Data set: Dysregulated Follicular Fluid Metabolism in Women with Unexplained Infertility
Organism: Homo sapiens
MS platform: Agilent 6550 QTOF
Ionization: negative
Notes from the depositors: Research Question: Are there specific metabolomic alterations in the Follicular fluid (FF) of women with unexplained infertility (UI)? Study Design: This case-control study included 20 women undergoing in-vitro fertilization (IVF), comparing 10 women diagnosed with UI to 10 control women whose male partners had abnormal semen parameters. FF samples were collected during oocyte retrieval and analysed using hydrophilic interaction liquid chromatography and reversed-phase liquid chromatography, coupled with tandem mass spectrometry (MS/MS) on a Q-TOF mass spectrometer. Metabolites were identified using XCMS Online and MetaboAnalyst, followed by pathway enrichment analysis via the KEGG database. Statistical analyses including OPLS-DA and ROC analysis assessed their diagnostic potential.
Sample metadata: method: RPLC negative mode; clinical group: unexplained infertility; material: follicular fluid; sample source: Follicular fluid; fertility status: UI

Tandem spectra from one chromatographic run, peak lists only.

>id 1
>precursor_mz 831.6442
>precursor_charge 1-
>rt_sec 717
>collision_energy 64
|M/Z|RA|
|---|---|
|168.039|10000|
|281.245|958|
|169.044|618|
|283.259|523|
|279.228|454|
|280.230|274|
|255.222|241|
$$$$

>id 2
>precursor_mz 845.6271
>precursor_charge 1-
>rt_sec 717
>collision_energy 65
|M/Z|RA|
|---|---|
|168.040|10000|
|169.042|373|
|305.243|353|
|283.260|210|
$$$$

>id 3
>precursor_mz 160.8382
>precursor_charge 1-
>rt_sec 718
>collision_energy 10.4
|M/Z|RA|
|---|---|
|160.836|10000|
|116.993|6587|
|117.987|3042|
|118.023|2935|
|116.031|2903|
|142.991|2490|
|141.994|2113|
|133.030|1891|
|143.860|1825|
|141.016|1030|
$$$$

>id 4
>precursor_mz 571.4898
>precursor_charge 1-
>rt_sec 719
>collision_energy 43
|M/Z|RA|
|---|---|
|348.985|10000|
|352.978|9927|
|274.993|7773|
|426.977|7051|
|400.930|6802|
|370.988|6543|
|132.985|6401|
|124.015|6299|
|295.221|6147|
|556.448|6089|
|293.208|5947|
|180.985|5742|
|265.989|5508|
|336.990|5508|
|446.997|5376|
|281.987|5337|
|343.028|5269|
|308.968|5205|
|402.974|5200|
|210.995|5156|
|240.978|4968|
|292.978|4961|
|286.971|4885|
|520.395|4753|
|464.970|4709|
|314.983|4690|
|310.985|4595|
|435.327|4551|
$$$$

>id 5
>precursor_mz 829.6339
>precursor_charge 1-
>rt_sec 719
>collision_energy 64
|M/Z|RA|
|---|---|
|168.039|10000|
|279.227|1385|
|281.243|991|
|283.259|933|
|280.232|458|
|169.043|345|
|284.265|262|
$$$$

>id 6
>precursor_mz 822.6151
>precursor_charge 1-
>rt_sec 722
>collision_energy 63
|M/Z|RA|
|---|---|
|168.040|10000|
|281.243|1478|
|283.257|955|
|169.043|896|
|279.229|750|
|280.230|378|
|282.246|309|
|772.631|266|
$$$$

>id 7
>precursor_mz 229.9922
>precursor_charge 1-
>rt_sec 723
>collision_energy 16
|M/Z|RA|
|---|---|
|229.991|10000|
|161.013|8081|
|162.017|7207|
|210.996|6484|
|187.865|6055|
|147.016|5576|
|114.021|5293|
|185.871|4177|
|143.863|3889|
|116.995|3833|
|141.863|3708|
|178.016|3611|
|166.989|3223|
|154.977|3137|
|164.991|3101|
|115.024|2898|
|142.942|2756|
|176.901|2634|
|161.983|2583|
|190.985|2499|
|209.978|2377|
|144.988|2354|
|187.832|2345|
|151.997|2147|
|119.998|2128|
|149.893|2087|
|162.991|2087|
|182.026|2018|
$$$$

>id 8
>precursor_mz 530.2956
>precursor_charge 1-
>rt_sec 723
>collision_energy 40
|M/Z|RA|
|---|---|
|255.228|10000|
|256.232|2590|
|224.065|778|
|262.988|330|
|322.988|326|
|288.983|305|
|168.038|298|
|152.992|289|
|324.986|258|
|364.978|246|
|402.977|234|
|242.073|225|
|346.958|212|
|300.984|207|
$$$$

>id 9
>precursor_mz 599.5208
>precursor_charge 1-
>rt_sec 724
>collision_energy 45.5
|M/Z|RA|
|---|---|
|108.987|10000|
|348.010|10000|
|190.989|9966|
|278.961|9824|
|390.967|9600|
|308.991|9180|
|113.017|9160|
|358.999|9092|
|414.969|8994|
|324.978|8955|
|340.979|8696|
|374.983|8604|
|221.119|8530|
|289.011|8452|
|379.005|8433|
|380.979|8242|
|146.861|8013|
|206.008|7939|
|216.980|7871|
|386.978|7852|
|474.286|7808|
|266.979|7788|
|236.994|7739|
|455.963|7686|
|409.955|7651|
|214.990|7441|
|372.982|7368|
|464.985|7358|
$$$$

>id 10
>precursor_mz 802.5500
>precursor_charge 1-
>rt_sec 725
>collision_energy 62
|M/Z|RA|
|---|---|
|279.229|10000|
|168.039|9014|
|255.228|8335|
|281.243|8071|
|280.231|2449|
|282.246|975|
|256.233|970|
|280.201|739|
|224.064|557|
|255.181|552|
|169.044|442|
|466.308|438|
|152.985|416|
|432.000|395|
|215.986|374|
|537.976|372|
|134.979|355|
|655.981|354|
|407.007|338|
|490.317|330|
|440.988|323|
|277.202|315|
|460.993|313|
|396.997|309|
|743.612|306|
|242.994|299|
|390.912|297|
|431.977|288|
$$$$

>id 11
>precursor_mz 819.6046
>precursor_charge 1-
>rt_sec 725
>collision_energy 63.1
|M/Z|RA|
|---|---|
|168.039|10000|
|279.228|1365|
|283.260|584|
|281.242|338|
|169.042|321|
|280.232|282|
|771.627|268|
$$$$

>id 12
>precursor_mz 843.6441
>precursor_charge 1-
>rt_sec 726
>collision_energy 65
|M/Z|RA|
|---|---|
|168.039|10000|
|283.260|331|
|303.228|243|
$$$$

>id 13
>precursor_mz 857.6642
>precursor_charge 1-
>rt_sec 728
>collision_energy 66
|M/Z|RA|
|---|---|
|168.039|10000|
|169.041|298|
$$$$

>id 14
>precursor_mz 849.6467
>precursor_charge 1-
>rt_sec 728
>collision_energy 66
|M/Z|RA|
|---|---|
|168.039|10000|
|169.043|565|
|170.045|258|
|799.658|222|
|255.227|208|
$$$$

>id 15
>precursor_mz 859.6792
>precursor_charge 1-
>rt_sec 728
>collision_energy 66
|M/Z|RA|
|---|---|
|168.040|10000|
|169.043|1050|
|283.261|953|
|241.007|654|
|281.242|583|
|279.228|384|
|170.044|305|
|152.992|244|
$$$$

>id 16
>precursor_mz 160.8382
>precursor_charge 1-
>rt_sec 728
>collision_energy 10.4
|M/Z|RA|
|---|---|
|160.837|10000|
|118.026|1553|
|140.983|1082|
|135.992|955|
|116.929|649|
$$$$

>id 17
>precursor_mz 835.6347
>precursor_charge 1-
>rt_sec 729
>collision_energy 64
|M/Z|RA|
|---|---|
|168.039|10000|
|169.042|483|
|281.243|282|
$$$$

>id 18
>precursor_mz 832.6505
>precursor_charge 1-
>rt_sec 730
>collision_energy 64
|M/Z|RA|
|---|---|
|168.039|10000|
|281.244|476|
|169.041|329|
|255.228|208|
$$$$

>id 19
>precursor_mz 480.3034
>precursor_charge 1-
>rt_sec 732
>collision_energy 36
|M/Z|RA|
|---|---|
|255.227|10000|
|256.233|2130|
|224.066|841|
|290.981|687|
|168.041|623|
|292.995|464|
|283.256|410|
|152.995|409|
|390.975|408|
|268.974|384|
|178.990|344|
|293.028|326|
|434.980|321|
|391.988|311|
|350.983|307|
|116.990|305|
|356.972|288|
|332.988|280|
|383.977|276|
|386.983|270|
|328.978|267|
|364.951|256|
|400.978|256|
|322.918|254|
|263.006|251|
|186.997|245|
|319.223|245|
|284.974|244|
$$$$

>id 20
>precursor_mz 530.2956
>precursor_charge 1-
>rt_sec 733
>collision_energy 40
|M/Z|RA|
|---|---|
|255.228|10000|
|256.232|2593|
|224.065|1016|
|168.041|630|
|242.073|273|
|414.983|264|
|152.990|262|
|490.967|218|
|255.183|215|
$$$$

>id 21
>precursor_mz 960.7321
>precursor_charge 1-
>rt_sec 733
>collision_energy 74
|M/Z|RA|
|---|---|
|279.228|10000|
|303.229|5112|
|152.992|3081|
|304.230|2062|
|239.229|1785|
|146.864|1376|
|280.227|1376|
|281.243|1299|
|259.237|1292|
|305.243|1047|
|142.079|977|
|104.957|949|
|255.228|770|
|245.776|762|
|239.026|751|
|205.121|732|
|418.985|667|
|401.241|648|
|241.221|625|
|376.981|576|
|459.975|546|
|178.046|513|
|240.242|499|
|231.203|494|
|430.965|478|
|100.959|463|
|463.957|457|
|509.964|456|
$$$$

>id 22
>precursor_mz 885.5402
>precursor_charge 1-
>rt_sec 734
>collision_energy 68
|M/Z|RA|
|---|---|
|283.259|10000|
|241.007|5342|
|284.263|2817|
|152.992|2329|
|303.228|2198|
|305.241|2034|
|168.039|2004|
|102.953|1913|
|279.229|1849|
|304.232|1428|
|242.011|1005|
|222.997|927|
|280.231|635|
|259.239|611|
|168.011|592|
|505.974|578|
|298.032|577|
|248.989|534|
|350.984|506|
|529.000|491|
|246.991|471|
|170.999|463|
|186.993|458|
|101.017|452|
|243.007|439|
|462.968|432|
|818.305|430|
|534.999|426|
$$$$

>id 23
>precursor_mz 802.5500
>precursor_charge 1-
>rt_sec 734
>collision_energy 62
|M/Z|RA|
|---|---|
|279.229|10000|
|255.228|9795|
|281.244|8389|
|168.039|8345|
|280.232|3389|
|224.065|2212|
|256.232|1483|
|282.249|1191|
|283.234|562|
|240.984|559|
|305.241|533|
|472.969|471|
|431.977|445|
|330.976|440|
|188.999|433|
|178.990|428|
|421.276|410|
|262.982|410|
|605.965|408|
|449.219|388|
|281.198|379|
|450.978|377|
|520.982|377|
|341.023|374|
|459.970|366|
|304.978|359|
|142.971|355|
|474.888|349|
$$$$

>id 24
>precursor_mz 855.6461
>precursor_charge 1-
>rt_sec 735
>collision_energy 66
|M/Z|RA|
|---|---|
|168.039|10000|
|169.043|346|
$$$$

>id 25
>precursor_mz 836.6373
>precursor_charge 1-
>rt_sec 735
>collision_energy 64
|M/Z|RA|
|---|---|
|168.039|10000|
|169.042|980|
|255.225|518|
|786.644|350|
|170.041|318|
$$$$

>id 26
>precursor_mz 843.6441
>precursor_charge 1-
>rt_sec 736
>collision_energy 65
|M/Z|RA|
|---|---|
|168.039|10000|
|283.258|435|
|303.226|227|
|305.244|219|
$$$$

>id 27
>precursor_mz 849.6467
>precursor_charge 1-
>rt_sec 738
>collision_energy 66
|M/Z|RA|
|---|---|
|168.040|10000|
|169.043|800|
|170.043|342|
$$$$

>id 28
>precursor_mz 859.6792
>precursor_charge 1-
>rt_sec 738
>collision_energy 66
|M/Z|RA|
|---|---|
|168.040|10000|
|169.041|454|
|283.261|353|
|279.228|333|
|799.653|264|
|281.245|257|
|122.981|243|
|102.946|230|
$$$$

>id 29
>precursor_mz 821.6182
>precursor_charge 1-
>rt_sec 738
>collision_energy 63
|M/Z|RA|
|---|---|
|168.039|10000|
|279.228|1266|
|169.042|803|
|283.257|526|
|281.246|444|
|280.227|304|
|771.636|219|
$$$$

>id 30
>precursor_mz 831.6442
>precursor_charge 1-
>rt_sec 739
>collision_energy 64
|M/Z|RA|
|---|---|
|168.040|10000|
|169.042|399|
|279.233|222|
|281.240|208|
$$$$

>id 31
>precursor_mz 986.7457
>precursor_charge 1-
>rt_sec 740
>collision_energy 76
|M/Z|RA|
|---|---|
|303.226|10000|
|152.991|3716|
|279.228|3108|
|304.231|2305|
|331.258|1782|
|130.962|1276|
|259.236|1242|
|305.240|1190|
|239.235|1073|
|303.179|884|
|375.223|865|
|231.205|795|
|267.268|726|
|136.997|715|
|341.983|707|
|393.236|677|
|144.867|667|
|281.238|660|
|250.972|630|
|205.193|626|
|177.163|626|
|302.982|589|
|301.208|518|
|218.965|513|
|403.245|506|
|421.267|504|
|332.260|503|
|207.200|495|
$$$$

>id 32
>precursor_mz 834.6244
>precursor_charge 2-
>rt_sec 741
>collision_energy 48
|M/Z|RA|
|---|---|
|168.039|10000|
|785.644|5117|
|786.646|2115|
|787.649|584|
|784.630|572|
|169.043|486|
|241.006|284|
|783.625|228|
$$$$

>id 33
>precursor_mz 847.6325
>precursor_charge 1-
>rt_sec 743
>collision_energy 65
|M/Z|RA|
|---|---|
|168.040|10000|
|169.043|414|
$$$$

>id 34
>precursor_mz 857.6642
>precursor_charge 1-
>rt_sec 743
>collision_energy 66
|M/Z|RA|
|---|---|
|168.039|10000|
|169.043|444|
$$$$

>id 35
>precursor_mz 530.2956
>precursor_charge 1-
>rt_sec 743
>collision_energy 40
|M/Z|RA|
|---|---|
|255.227|10000|
|256.233|2488|
|224.065|795|
|168.040|496|
|256.201|260|
|242.074|240|
|152.993|235|
$$$$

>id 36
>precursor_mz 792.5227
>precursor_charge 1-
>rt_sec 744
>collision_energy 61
|M/Z|RA|
|---|---|
|279.228|10000|
|255.228|7695|
|281.243|4929|
|168.039|4348|
|280.231|1780|
|256.233|1475|
|224.063|733|
|282.246|675|
|168.009|403|
|152.986|387|
|169.042|329|
|257.237|327|
|383.989|228|
|198.997|208|
|305.242|201|
$$$$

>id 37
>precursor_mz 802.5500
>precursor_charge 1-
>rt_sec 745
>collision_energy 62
|M/Z|RA|
|---|---|
|279.227|10000|
|255.228|8184|
|168.040|4258|
|281.243|3757|
|280.230|2375|
|256.232|1405|
|282.246|1323|
|224.063|540|
|257.231|461|
|305.243|446|
|394.972|404|
|472.947|343|
|424.989|318|
|527.963|314|
|303.226|296|
|200.962|293|
|334.967|282|
|451.005|279|
|388.986|276|
|496.962|275|
|135.073|273|
|230.111|272|
|170.043|271|
|147.003|268|
|255.180|243|
|318.960|242|
|279.158|237|
|460.001|230|
$$$$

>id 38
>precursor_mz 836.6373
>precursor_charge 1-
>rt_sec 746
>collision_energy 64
|M/Z|RA|
|---|---|
|168.039|10000|
|169.043|1064|
|786.652|350|
|170.045|318|
|255.228|290|
|281.244|242|
$$$$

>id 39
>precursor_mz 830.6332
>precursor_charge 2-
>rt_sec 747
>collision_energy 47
|M/Z|RA|
|---|---|
|168.039|10000|
|771.628|4048|
|279.228|2915|
|772.632|2224|
|283.259|1365|
|281.244|1155|
|783.627|818|
|773.637|640|
|280.231|496|
|169.043|428|
|303.228|293|
|770.613|258|
|122.982|230|
|284.261|220|
|282.245|208|
$$$$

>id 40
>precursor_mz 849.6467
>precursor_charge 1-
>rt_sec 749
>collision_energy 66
|M/Z|RA|
|---|---|
|168.040|10000|
|169.041|286|
$$$$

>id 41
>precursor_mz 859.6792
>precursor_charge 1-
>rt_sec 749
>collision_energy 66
|M/Z|RA|
|---|---|
|168.039|10000|
|169.043|1052|
|283.258|313|
|280.232|251|
|281.245|221|
$$$$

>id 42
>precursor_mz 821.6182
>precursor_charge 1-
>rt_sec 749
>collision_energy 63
|M/Z|RA|
|---|---|
|168.039|10000|
|283.259|811|
|279.228|762|
|281.243|508|
|169.042|493|
|280.228|348|
|771.626|218|
|284.255|209|
$$$$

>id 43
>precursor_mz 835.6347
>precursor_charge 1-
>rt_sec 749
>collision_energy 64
|M/Z|RA|
|---|---|
|168.040|10000|
|169.041|423|
|785.638|258|
$$$$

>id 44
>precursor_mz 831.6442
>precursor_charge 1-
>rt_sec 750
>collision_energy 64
|M/Z|RA|
|---|---|
|168.039|10000|
|279.228|463|
|281.243|446|
|169.043|355|
|241.008|225|
$$$$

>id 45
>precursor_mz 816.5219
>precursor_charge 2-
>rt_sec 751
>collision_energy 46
|M/Z|RA|
|---|---|
|303.228|10000|
|255.228|6226|
|279.228|5547|
|168.040|4119|
|305.243|4094|
|769.613|2211|
|281.243|2053|
|304.231|1947|
|256.232|1736|
|280.231|1092|
|224.065|1049|
|259.239|858|
|480.308|694|
|306.248|632|
|757.617|511|
|282.248|316|
|257.230|267|
|283.261|254|
|550.986|246|
|758.614|242|
|621.972|222|
|769.518|219|
|169.045|217|
|268.997|216|
|154.978|205|
$$$$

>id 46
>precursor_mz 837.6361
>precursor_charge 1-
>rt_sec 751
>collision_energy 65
|M/Z|RA|
|---|---|
|168.039|10000|
|255.226|1792|
|170.044|914|
|169.041|851|
|224.067|512|
|279.225|483|
|283.235|481|
|168.003|461|
|130.990|417|
|536.966|382|
|298.973|375|
|219.011|340|
|184.980|334|
|434.980|309|
|120.981|301|
|480.979|290|
|295.979|287|
|305.246|284|
|303.226|284|
|423.030|283|
|386.975|283|
|664.943|270|
|244.978|268|
|264.974|267|
|192.984|266|
|112.983|261|
|532.887|260|
|560.969|257|
$$$$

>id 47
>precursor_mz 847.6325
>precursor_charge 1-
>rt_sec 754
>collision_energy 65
|M/Z|RA|
|---|---|
|168.040|10000|
|169.042|486|
$$$$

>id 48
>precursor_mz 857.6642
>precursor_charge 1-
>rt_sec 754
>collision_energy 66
|M/Z|RA|
|---|---|
|168.039|10000|
|169.043|412|
|122.981|343|
|102.949|217|
|799.643|203|
$$$$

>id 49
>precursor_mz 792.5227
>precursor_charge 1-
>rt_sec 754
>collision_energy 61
|M/Z|RA|
|---|---|
|279.228|10000|
|255.227|6099|
|281.243|3799|
|168.040|2683|
|280.231|2001|
|256.232|1587|
|282.248|527|
|224.065|227|
|115.956|216|
$$$$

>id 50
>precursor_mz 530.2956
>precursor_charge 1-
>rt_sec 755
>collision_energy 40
|M/Z|RA|
|---|---|
|255.228|10000|
|256.233|2185|
|224.066|1531|
|242.077|543|
|168.039|542|
|152.991|409|
|132.983|289|
|364.977|282|
|323.989|225|
$$$$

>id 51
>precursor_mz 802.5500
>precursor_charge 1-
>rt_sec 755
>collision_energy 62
|M/Z|RA|
|---|---|
|279.228|10000|
|281.244|5996|
|255.227|5654|
|168.039|3870|
|280.229|2338|
|256.232|1299|
|282.248|977|
|224.064|706|
|430.972|366|
|123.871|340|
|327.231|322|
|500.975|321|
|283.245|314|
|501.981|313|
|303.230|295|
|316.978|295|
|206.979|294|
|225.051|293|
|252.967|291|
|406.969|287|
|152.993|287|
|257.240|278|
|230.971|275|
|280.184|270|
|280.725|265|
|400.011|262|
|102.954|259|
|446.988|256|
$$$$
